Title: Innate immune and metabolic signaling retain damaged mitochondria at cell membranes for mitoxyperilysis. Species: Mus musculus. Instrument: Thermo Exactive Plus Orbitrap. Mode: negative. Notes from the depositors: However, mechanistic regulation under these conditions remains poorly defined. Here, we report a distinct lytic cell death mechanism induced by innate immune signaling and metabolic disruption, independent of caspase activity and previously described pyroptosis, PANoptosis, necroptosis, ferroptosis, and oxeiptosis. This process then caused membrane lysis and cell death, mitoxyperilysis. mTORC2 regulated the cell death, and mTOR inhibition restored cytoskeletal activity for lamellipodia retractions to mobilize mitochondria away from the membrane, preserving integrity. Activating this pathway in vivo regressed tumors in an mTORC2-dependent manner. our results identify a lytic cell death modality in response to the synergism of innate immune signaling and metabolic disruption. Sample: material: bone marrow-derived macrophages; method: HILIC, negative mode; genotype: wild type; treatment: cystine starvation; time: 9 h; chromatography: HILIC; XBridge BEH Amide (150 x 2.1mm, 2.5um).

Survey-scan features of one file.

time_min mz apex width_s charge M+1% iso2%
14.66 412.6211 6.9e5 9 - - -
14.66 552.4963 6.6e5 9 - - -
14.66 702.3621 6.5e5 9 - - -
14.66 132.9464 6.2e5 9 - - -
14.66 562.4840 5.3e5 9 - - -
14.66 780.2901 5.1e5 9 1 21 78
14.66 710.3509 5.0e5 9 - - -
14.66 636.4178 3.9e5 9 - - -
14.66 778.2926 3.7e5 9 - - -
14.66 488.5509 3.3e5 9 - - -
14.66 854.2229 2.2e5 9 - - -
14.66 264.7560 2.2e5 9 - - -
14.66 134.9434 2.0e5 9 - - -
14.66 784.2845 2.0e5 9 - - -
14.66 414.6186 1.7e5 9 - - -
14.66 156.9910 1.6e5 9 - - -
14.66 852.2260 1.5e5 9 - - -
14.66 856.2207 1.4e5 9 - - -
14.66 700.3645 1.4e5 9 - - -
14.66 135.9208 1.3e5 12 - - -
14.66 340.6859 1.2e5 9 - - -
14.66 294.7317 9.3e4 12 - - -
14.66 887.8063 9.0e4 9 - - -
14.66 817.2557 8.6e4 9 - - -
14.66 296.7287 8.3e4 12 - - -
14.66 820.2517 6.5e4 9 - - -
14.66 490.5482 6.0e4 9 - - -
14.66 318.7197 5.9e4 21 - - -
14.66 816.2569 5.5e4 9 - - -
14.70 320.1616 7.6e4 12 - - -
14.70 855.4233 6.9e4 16 - - -
14.70 232.9752 6.2e4 21 - - -
14.70 292.7346 6.0e4 12 - - -
14.74 311.1070 4.4e5 12 1 13 -
14.74 307.1120 3.7e5 19 1 21 -
14.74 812.8732 2.0e5 9 2 51 -
14.74 813.8721 2.0e5 7 2 63 -
14.74 125.8728 1.2e5 14 - - -
14.74 157.0508 1.1e5 47 - - -
14.74 277.0860 1.0e5 7 - - -
14.74 138.0197 4.4e4 14 - - -
14.78 243.0619 5.5e5 9 - - -
14.78 831.9669 4.6e5 9 2 68 -
14.78 257.9600 3.8e5 9 - - -
14.78 259.9569 3.1e5 9 - - -
14.78 138.8601 2.1e5 95 - - -
14.78 162.8610 1.4e5 14 - - -
14.78 160.8630 1.2e5 9 - - -
14.78 172.8292 9.8e4 16 - - -
14.78 833.4700 9.8e4 9 - - -
14.78 166.0638 8.8e4 9 - - -
14.78 162.7847 7.9e4 12 - - -
14.78 201.1133 7.5e4 9 - - -
14.78 193.9790 7.4e4 9 - - -
14.78 108.9197 6.4e4 9 - - -
14.78 784.4065 5.8e4 14 - - -
14.78 143.0714 5.3e4 14 - - -
14.78 217.0029 5.2e4 19 - - -
14.78 131.8661 5.1e4 9 - - -
14.82 170.8294 7.3e5 12 - - -
14.82 215.0327 7.0e5 12 - - -
14.82 148.8638 6.5e5 14 - - -
14.82 167.8347 4.8e5 9 - - -
14.82 170.8322 2.5e5 14 - - -
14.82 217.0296 2.2e5 9 - - -
14.82 819.4556 2.0e5 12 2 63 -
14.82 196.0284 1.9e5 7 - - -
14.82 159.0664 1.7e5 16 - - -
14.82 187.0976 1.7e5 16 - - -
14.82 119.0350 1.6e5 12 - - -
14.82 169.8321 1.6e5 9 - - -
14.82 158.0825 1.3e5 12 - - -
14.82 261.0548 1.2e5 14 - - -
14.82 103.0401 1.1e5 16 - - -
14.82 129.8704 1.0e5 12 - - -
14.82 817.4475 8.8e4 9 - - -
14.82 125.9464 7.3e4 9 - - -
14.82 133.8870 6.3e4 9 - - -
14.82 111.0199 6.1e4 16 - - -
14.82 113.0245 5.6e4 9 - - -
14.82 125.8695 4.3e4 7 - - -
14.86 128.0353 7.5e5 12 - - -
14.86 247.1119 4.9e5 9 - - -
14.86 116.0353 4.1e5 9 - - -
14.86 87.0086 4.0e5 9 - - -
14.86 129.0557 3.4e5 14 - - -
14.86 129.0193 2.5e5 16 - - -
14.86 173.0820 1.8e5 40 - - -
14.86 145.0506 1.7e5 42 - - -
14.86 98.0247 1.6e5 16 - - -
14.86 85.0293 1.3e5 9 - - -
14.86 102.0197 1.2e5 12 - - -
14.86 83.0248 8.4e4 16 - - -
14.86 88.0038 8.2e4 12 - - -
14.86 99.0088 7.5e4 7 - - -
14.86 105.0193 7.0e4 7 - - -
14.86 137.0244 6.5e4 16 - - -
14.86 112.9856 6.4e4 16 - - -
14.90 705.4903 4.4e5 21 - - -
14.90 91.6331 5.5e4 16 - - -
